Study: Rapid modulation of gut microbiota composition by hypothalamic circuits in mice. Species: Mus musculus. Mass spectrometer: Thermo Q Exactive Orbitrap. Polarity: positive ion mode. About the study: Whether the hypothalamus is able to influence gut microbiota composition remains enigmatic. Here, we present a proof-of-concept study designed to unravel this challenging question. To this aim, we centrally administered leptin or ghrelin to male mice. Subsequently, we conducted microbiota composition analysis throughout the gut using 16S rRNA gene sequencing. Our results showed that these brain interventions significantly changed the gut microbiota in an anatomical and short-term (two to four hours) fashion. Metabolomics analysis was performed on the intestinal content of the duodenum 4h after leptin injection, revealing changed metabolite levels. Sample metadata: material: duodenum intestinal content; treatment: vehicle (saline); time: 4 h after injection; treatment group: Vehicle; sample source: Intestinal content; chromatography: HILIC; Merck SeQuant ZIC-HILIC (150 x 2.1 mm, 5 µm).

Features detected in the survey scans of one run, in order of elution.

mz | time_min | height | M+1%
118.1226 | 7.52 | 7.7e5 | -
186.0761 | 7.52 | 6.1e5 | -
159.1492 | 7.52 | 6.1e5 | -
72.0808 | 7.52 | 5.8e5 | -
413.2752 | 7.52 | 4.0e5 | -
144.0655 | 7.52 | 2.9e5 | -
514.3594 | 7.52 | 2.7e5 | 30
83.0645 | 7.52 | 2.6e5 | -
126.0550 | 7.52 | 2.4e5 | -
141.1023 | 7.52 | 2.2e5 | -
154.0861 | 7.52 | 1.8e5 | -
500.3437 | 7.52 | 1.2e5 | -
305.1702 | 7.52 | 1.1e5 | -
110.0600 | 7.52 | 9.8e4 | -
139.0864 | 7.52 | 9.4e4 | -
300.2010 | 7.52 | 8.8e4 | -
108.0574 | 7.52 | 8.1e4 | -
155.0814 | 7.52 | 7.5e4 | -
151.0964 | 7.52 | 7.2e4 | -
122.0601 | 7.52 | 6.8e4 | -
117.0660 | 7.52 | 5.4e4 | -
81.0644 | 7.52 | 5.2e4 | -
157.0971 | 7.52 | 5.1e4 | -
175.1077 | 7.52 | 5.1e4 | -
279.0794 | 7.58 | 1.1e6 | 14
318.1808 | 7.58 | 1.0e6 | -
122.0964 | 7.58 | 5.0e5 | -
94.0525 | 7.58 | 5.0e5 | -
429.3070 | 7.58 | 2.2e5 | -
168.0654 | 7.58 | 1.4e5 | -
344.2273 | 7.58 | 1.3e5 | -
103.9552 | 7.58 | 1.0e5 | -
131.5334 | 7.58 | 7.5e4 | -
87.0552 | 7.58 | 4.9e4 | -
161.1302 | 7.63 | 1.6e6 | -
314.2069 | 7.63 | 1.4e6 | -
500.3038 | 7.63 | 3.8e5 | -
532.2932 | 7.63 | 2.4e5 | -
160.1167 | 7.63 | 1.6e5 | -
92.0025 | 7.63 | 1.5e5 | -
83.0702 | 7.63 | 1.3e5 | -
155.1178 | 7.63 | 8.9e4 | -
171.0764 | 7.63 | 8.0e4 | -
342.2487 | 7.63 | 7.8e4 | -
153.1021 | 7.63 | 7.5e4 | -
81.0253 | 7.63 | 6.9e4 | -
101.0597 | 7.69 | 5.8e5 | -
142.0263 | 7.69 | 5.8e5 | -
115.0947 | 7.69 | 4.5e5 | -
159.1132 | 7.69 | 4.0e5 | -
66.0340 | 7.69 | 2.4e5 | -
517.3296 | 7.69 | 1.6e5 | -
83.0482 | 7.69 | 1.6e5 | -
127.0866 | 7.69 | 1.3e5 | -
445.2471 | 7.69 | 1.3e5 | -
84.0443 | 7.69 | 1.3e5 | -
129.1021 | 7.69 | 1.0e5 | -
130.5332 | 7.69 | 9.7e4 | -
212.1491 | 7.69 | 8.2e4 | -
125.1072 | 7.69 | 7.5e4 | -
213.1232 | 7.69 | 7.4e4 | -
109.0224 | 7.69 | 7.0e4 | -
111.0201 | 7.69 | 6.8e4 | -
117.0739 | 7.69 | 6.7e4 | -
115.0631 | 7.69 | 6.4e4 | -
60.0447 | 7.74 | 9.2e5 | -
508.3396 | 7.74 | 7.9e5 | -
376.2225 | 7.74 | 6.0e5 | 24
768.5534 | 7.74 | 5.1e5 | 49
304.1022 | 7.74 | 2.7e5 | -
171.1129 | 7.74 | 2.5e5 | -
281.1492 | 7.74 | 2.2e5 | -
185.1284 | 7.74 | 2.1e5 | -
195.1226 | 7.74 | 2.0e5 | -
156.1383 | 7.74 | 1.9e5 | -
113.0709 | 7.74 | 1.3e5 | -
169.0970 | 7.74 | 1.2e5 | -
366.2020 | 7.74 | 1.2e5 | -
240.1229 | 7.74 | 1.1e5 | -
174.1489 | 7.74 | 1.1e5 | -
82.0527 | 7.74 | 9.9e4 | -
106.0522 | 7.74 | 9.3e4 | -
119.0895 | 7.74 | 9.1e4 | -
105.9535 | 7.74 | 8.5e4 | -
69.0448 | 7.74 | 7.5e4 | -
92.0368 | 7.74 | 6.9e4 | -
152.1071 | 7.74 | 5.7e4 | -
188.1279 | 7.79 | 9.9e5 | -
395.2898 | 7.79 | 7.2e5 | -
496.3384 | 7.79 | 6.0e5 | -
274.1757 | 7.79 | 5.6e5 | -
493.2805 | 7.79 | 5.4e5 | -
381.3106 | 7.79 | 3.1e5 | -
203.1389 | 7.79 | 2.9e5 | -
128.0818 | 7.79 | 2.1e5 | -
505.3010 | 7.79 | 2.0e5 | -
61.0287 | 7.79 | 1.7e5 | -
201.1233 | 7.79 | 1.5e5 | -
318.1907 | 7.79 | 1.3e5 | -
153.0658 | 7.79 | 1.0e5 | -
357.3554 | 7.79 | 8.2e4 | -
107.0604 | 7.79 | 5.6e4 | -
138.0912 | 7.85 | 4.8e5 | -
447.2626 | 7.85 | 3.4e5 | -
500.3434 | 7.85 | 1.8e5 | -
128.0705 | 7.85 | 1.1e5 | -
67.0292 | 7.85 | 9.7e4 | -
226.1184 | 7.85 | 9.4e4 | -
110.5217 | 7.85 | 9.3e4 | -
149.0460 | 7.85 | 9.3e4 | -
211.1440 | 7.85 | 8.7e4 | -
106.0521 | 7.85 | 8.7e4 | -
282.2787 | 7.85 | 8.6e4 | -
126.0661 | 7.85 | 7.3e4 | -
123.0854 | 7.85 | 6.9e4 | -
147.0764 | 7.85 | 6.8e4 | -
112.0757 | 7.85 | 6.2e4 | -
429.2699 | 7.85 | 5.9e4 | -
132.0655 | 7.85 | 5.4e4 | -
118.0862 | 7.90 | 1.6e6 | -
468.3444 | 7.90 | 1.6e6 | -
449.2754 | 7.90 | 1.2e6 | 26
379.2951 | 7.90 | 1.1e6 | -
440.2765 | 7.90 | 7.6e5 | -
316.1751 | 7.90 | 7.2e5 | -
70.0652 | 7.90 | 4.5e5 | -
343.2951 | 7.90 | 3.8e5 | -
348.1945 | 7.90 | 3.4e5 | -
546.3283 | 7.90 | 3.0e5 | -
88.1120 | 7.90 | 2.8e5 | -
171.1491 | 7.90 | 2.4e5 | -
304.2112 | 7.90 | 1.7e5 | -
194.1175 | 7.90 | 1.7e5 | -
150.0583 | 7.90 | 1.5e5 | -
498.3280 | 7.90 | 1.5e5 | -
145.1334 | 7.90 | 1.3e5 | -
295.1650 | 7.90 | 1.2e5 | -
111.0553 | 7.90 | 1.2e5 | -
148.1331 | 7.90 | 1.0e5 | -
184.9855 | 7.90 | 1.0e5 | -
83.0682 | 7.90 | 9.2e4 | -
173.0921 | 7.90 | 8.7e4 | -
306.2790 | 7.90 | 8.7e4 | -
237.1232 | 7.90 | 7.7e4 | -
138.0549 | 7.90 | 7.6e4 | -
256.1750 | 7.90 | 6.6e4 | -
111.0916 | 7.90 | 6.3e4 | -
114.0549 | 7.90 | 5.7e4 | -
88.0757 | 7.96 | 1.7e6 | -
328.2226 | 7.96 | 1.6e6 | 16
206.0446 | 7.96 | 1.2e6 | -
155.0814 | 7.96 | 1.1e6 | -
90.0549 | 7.96 | 1.0e6 | -
182.9851 | 7.96 | 9.5e5 | -
110.0200 | 7.96 | 8.5e5 | -
182.0811 | 7.96 | 6.5e5 | -
435.2598 | 7.96 | 6.4e5 | -
79.0291 | 7.96 | 6.1e5 | -
124.0757 | 7.96 | 5.7e5 | -
350.2069 | 7.96 | 5.7e5 | -
136.0617 | 7.96 | 5.3e5 | -
67.0418 | 7.96 | 5.1e5 | -
141.1135 | 7.96 | 4.9e5 | -
88.0392 | 7.96 | 4.6e5 | -
120.0807 | 7.96 | 4.0e5 | -
445.3018 | 7.96 | 3.8e5 | 20
433.2471 | 7.96 | 3.5e5 | 20
64.0160 | 7.96 | 3.2e5 | -
105.0423 | 7.96 | 2.7e5 | -
126.0549 | 7.96 | 2.5e5 | -
425.2754 | 7.96 | 2.4e5 | -
486.3283 | 7.96 | 2.0e5 | -
122.0270 | 7.96 | 1.9e5 | -
115.0866 | 7.96 | 1.9e5 | -
102.1277 | 7.96 | 1.6e5 | -
125.0709 | 7.96 | 1.6e5 | -
79.9898 | 7.96 | 1.5e5 | -
81.0473 | 7.96 | 1.3e5 | -
143.0815 | 7.96 | 1.3e5 | -
354.3363 | 7.96 | 1.2e5 | -
137.0709 | 7.96 | 1.1e5 | -
197.0008 | 7.96 | 1.1e5 | -
360.1943 | 7.96 | 1.0e5 | -
388.2536 | 7.96 | 9.9e4 | -
134.0811 | 7.96 | 8.8e4 | -
124.0869 | 7.96 | 8.0e4 | -
532.3129 | 7.96 | 8.0e4 | -
100.1120 | 7.96 | 7.9e4 | -
96.0443 | 7.96 | 7.3e4 | -
159.1240 | 7.96 | 7.2e4 | -
138.9953 | 7.96 | 6.9e4 | -
161.0922 | 7.96 | 6.6e4 | -
93.0448 | 7.96 | 6.6e4 | -
146.0812 | 7.96 | 6.4e4 | -
202.1437 | 7.96 | 5.5e4 | -
181.0970 | 8.01 | 4.9e5 | -
512.3441 | 8.01 | 2.0e5 | -
174.1274 | 8.01 | 1.4e5 | -
472.3123 | 8.01 | 1.4e5 | -
206.0844 | 8.01 | 1.1e5 | -
487.3133 | 8.01 | 1.1e5 | -
81.0421 | 8.01 | 1.1e5 | -
120.1018 | 8.01 | 1.0e5 | -
96.0574 | 8.01 | 7.5e4 | -
150.0774 | 8.01 | 7.5e4 | -
300.2013 | 8.01 | 7.0e4 | -
141.9582 | 8.01 | 5.7e4 | -
792.5876 | 8.06 | 5.1e5 | 19
83.0808 | 8.06 | 3.7e5 | -
408.2488 | 8.06 | 2.8e5 | -
140.0817 | 8.06 | 1.9e5 | -
346.2331 | 8.12 | 8.4e5 | -
86.9495 | 8.12 | 5.4e5 | -
794.6039 | 8.12 | 4.7e5 | 45
413.2755 | 8.12 | 3.9e5 | -
76.0757 | 8.12 | 2.6e5 | -
87.0607 | 8.12 | 2.1e5 | -
92.0015 | 8.12 | 2.0e5 | -
431.2860 | 8.12 | 1.4e5 | -
83.0720 | 8.12 | 4.4e4 | -
387.2597 | 8.18 | 1.1e6 | -
217.1544 | 8.18 | 1.0e6 | -
336.1913 | 8.18 | 4.0e5 | -
768.5529 | 8.18 | 3.1e5 | -
184.0645 | 8.18 | 9.7e4 | -
768.5886 | 8.23 | 1.0e6 | 48
116.1069 | 8.23 | 7.9e5 | -
166.0796 | 8.29 | 1.6e6 | -
105.1040 | 8.29 | 7.7e5 | -
399.2595 | 8.29 | 6.1e5 | -
84.5070 | 8.29 | 2.9e5 | -
443.2856 | 8.29 | 1.2e5 | -
175.1100 | 8.34 | 1.5e6 | 19
144.0807 | 8.34 | 1.0e6 | -
772.5838 | 8.34 | 1.0e6 | 40
167.0834 | 8.34 | 7.7e5 | -
87.5101 | 8.34 | 6.7e5 | -
334.1791 | 8.34 | 3.6e5 | 14
189.6401 | 8.34 | 3.4e5 | -
744.5533 | 8.34 | 2.7e5 | -
184.0724 | 8.34 | 1.4e5 | -
196.6479 | 8.34 | 1.3e5 | -
800.6151 | 8.40 | 6.9e5 | 29
732.5532 | 8.40 | 6.8e5 | -
104.1015 | 8.40 | 6.3e5 | -
744.5891 | 8.40 | 3.3e5 | -
746.5688 | 8.40 | 1.3e5 | -
734.5679 | 8.45 | 1.4e6 | -
336.1911 | 8.45 | 1.1e6 | -
104.0985 | 8.45 | 7.3e5 | -
104.0976 | 8.45 | 5.3e5 | -
104.1169 | 8.45 | 4.9e5 | -
104.1005 | 8.45 | 4.7e5 | -
104.1362 | 8.51 | 1.6e6 | -
442.2652 | 8.51 | 8.3e5 | -
104.1126 | 8.51 | 7.4e5 | -
104.1137 | 8.51 | 6.6e5 | -
104.1147 | 8.51 | 6.6e5 | -
326.2070 | 8.51 | 4.9e5 | -
215.1387 | 8.51 | 3.9e5 | -
530.2964 | 8.51 | 3.3e5 | -
290.1596 | 8.51 | 2.3e5 | -
288.1914 | 8.56 | 1.5e6 | 17
173.1283 | 8.56 | 1.4e6 | -
87.0998 | 8.56 | 1.4e6 | -
263.1385 | 8.56 | 1.2e6 | -
209.0919 | 8.56 | 9.1e5 | -
429.2703 | 8.56 | 8.7e5 | 24
320.1632 | 8.56 | 7.6e5 | -
529.3335 | 8.56 | 4.5e5 | -
417.2338 | 8.56 | 4.2e5 | -
141.1234 | 8.56 | 4.2e5 | -
75.0311 | 8.56 | 3.4e5 | -
763.5994 | 8.56 | 2.4e5 | -
85.0282 | 8.56 | 2.1e5 | -
129.1046 | 8.56 | 2.0e5 | -
126.0550 | 8.56 | 2.0e5 | -
86.0941 | 8.56 | 1.5e5 | -
516.3010 | 8.56 | 1.4e5 | -
486.3279 | 8.56 | 1.4e5 | -
425.2756 | 8.56 | 1.2e5 | -
569.3645 | 8.56 | 9.5e4 | -
74.0964 | 8.61 | 1.3e6 | -
385.2440 | 8.61 | 7.3e5 | -
72.0808 | 8.61 | 6.0e5 | -
810.5998 | 8.61 | 5.9e5 | -
417.2704 | 8.61 | 5.7e5 | -
116.1070 | 8.61 | 5.0e5 | -
360.2123 | 8.61 | 4.8e5 | -
484.3120 | 8.61 | 3.6e5 | -
174.1123 | 8.61 | 3.2e5 | -
70.0652 | 8.61 | 2.7e5 | -
488.3075 | 8.61 | 2.1e5 | -
360.2319 | 8.61 | 1.9e5 | -
813.6835 | 8.67 | 1.7e6 | 49
144.9821 | 8.67 | 1.4e6 | -
150.0773 | 8.67 | 1.3e6 | -
295.1648 | 8.67 | 1.2e6 | -
130.0974 | 8.67 | 1.2e6 | -
83.0627 | 8.67 | 1.0e6 | -
470.2966 | 8.67 | 8.6e5 | -
811.6680 | 8.67 | 8.3e5 | -
182.9850 | 8.67 | 6.9e5 | -
146.9803 | 8.67 | 6.2e5 | -
88.0757 | 8.67 | 6.1e5 | -
393.2125 | 8.67 | 5.8e5 | -
785.6517 | 8.67 | 5.7e5 | -
60.0447 | 8.67 | 5.3e5 | -
235.1107 | 8.67 | 4.9e5 | -
444.2812 | 8.67 | 4.9e5 | -
533.3248 | 8.67 | 4.8e5 | 38
374.2280 | 8.67 | 3.2e5 | -
87.0440 | 8.67 | 3.1e5 | -
445.2652 | 8.67 | 2.9e5 | -
88.1120 | 8.67 | 2.8e5 | -
142.1227 | 8.67 | 2.7e5 | -
194.1176 | 8.67 | 2.0e5 | -
787.6623 | 8.67 | 2.0e5 | -
186.1124 | 8.67 | 1.9e5 | -
458.2969 | 8.67 | 1.8e5 | -
371.2284 | 8.67 | 1.7e5 | -
73.0761 | 8.67 | 1.2e5 | -
224.0116 | 8.67 | 1.1e5 | -
93.0448 | 8.67 | 9.1e4 | -
403.2545 | 8.72 | 1.5e6 | 22
231.1700 | 8.72 | 1.4e6 | -
318.2018 | 8.72 | 1.1e6 | -
731.6056 | 8.72 | 1.1e6 | 49
312.1912 | 8.72 | 9.8e5 | -
407.2283 | 8.72 | 8.4e5 | -
132.1390 | 8.72 | 6.7e5 | -
300.1915 | 8.72 | 5.1e5 | -
302.1493 | 8.72 | 3.9e5 | -
515.3180 | 8.72 | 3.6e5 | -
139.1130 | 8.72 | 3.6e5 | -
463.2547 | 8.72 | 3.5e5 | -
759.6335 | 8.72 | 3.4e5 | -
205.1191 | 8.72 | 2.7e5 | -
364.1892 | 8.72 | 2.2e5 | -
472.3128 | 8.72 | 2.1e5 | -
136.0755 | 8.72 | 1.7e5 | -
701.5586 | 8.78 | 1.3e6 | -
345.2127 | 8.78 | 1.2e6 | -
140.1253 | 8.78 | 3.2e5 | -
184.0646 | 8.78 | 2.0e5 | -
447.2248 | 8.78 | 9.7e4 | -
359.2283 | 8.83 | 9.5e5 | -
350.1739 | 8.83 | 4.4e5 | -
415.2544 | 8.83 | 4.1e5 | -
437.2389 | 8.83 | 2.4e5 | -
330.2018 | 8.83 | 2.1e5 | -
490.2662 | 8.83 | 1.2e5 | -
194.0482 | 8.83 | 7.1e4 | -
81.0643 | 8.83 | 6.2e4 | -
84.0574 | 8.88 | 9.4e5 | 6
126.0661 | 8.88 | 6.9e5 | -
391.2005 | 8.88 | 5.7e5 | -
72.0808 | 8.88 | 4.5e5 | -
560.3078 | 8.88 | 3.9e5 | -
383.2285 | 8.88 | 3.8e5 | -
878.5344 | 8.88 | 3.0e5 | -
474.2922 | 8.88 | 2.9e5 | -
359.1033 | 8.88 | 2.4e5 | -
413.3116 | 8.88 | 1.7e5 | -
112.0756 | 8.88 | 1.7e5 | -
431.2676 | 8.88 | 1.5e5 | -
246.1334 | 8.88 | 1.5e5 | -
141.1023 | 8.88 | 1.3e5 | -
69.0448 | 8.88 | 1.2e5 | -
153.1022 | 8.88 | 7.3e4 | -
61.0399 | 8.94 | 1.4e6 | -
480.3446 | 8.94 | 1.3e6 | 24
170.0811 | 8.94 | 1.2e6 | -
274.1757 | 8.94 | 1.2e6 | 14
389.2392 | 8.94 | 7.9e5 | 17
184.0723 | 8.94 | 7.6e5 | -
352.1864 | 8.94 | 5.8e5 | -
417.2341 | 8.94 | 3.9e5 | -
346.1970 | 8.94 | 2.8e5 | -
114.0551 | 8.94 | 2.5e5 | -
431.2496 | 8.94 | 2.3e5 | -
104.1363 | 8.94 | 2.0e5 | -
354.3363 | 8.94 | 1.2e5 | -
113.0345 | 8.94 | 6.6e4 | -
171.1491 | 8.99 | 7.2e5 | -
366.2020 | 8.99 | 6.6e5 | -
223.1075 | 8.99 | 5.5e5 | -
176.1281 | 8.99 | 4.8e5 | -
433.2654 | 8.99 | 4.4e5 | -
171.1128 | 8.99 | 3.3e5 | -
659.3395 | 8.99 | 1.1e5 | -
131.1179 | 9.05 | 4.3e5 | -
131.0909 | 9.05 | 2.2e5 | -
131.0818 | 9.05 | 2.1e5 | -
423.2235 | 9.05 | 1.2e5 | -
101.0710 | 9.05 | 7.8e4 | -
83.0630 | 9.10 | 9.6e5 | -
267.1336 | 9.10 | 8.0e5 | -
229.1545 | 9.10 | 5.6e5 | -
630.3087 | 9.10 | 4.6e5 | 40
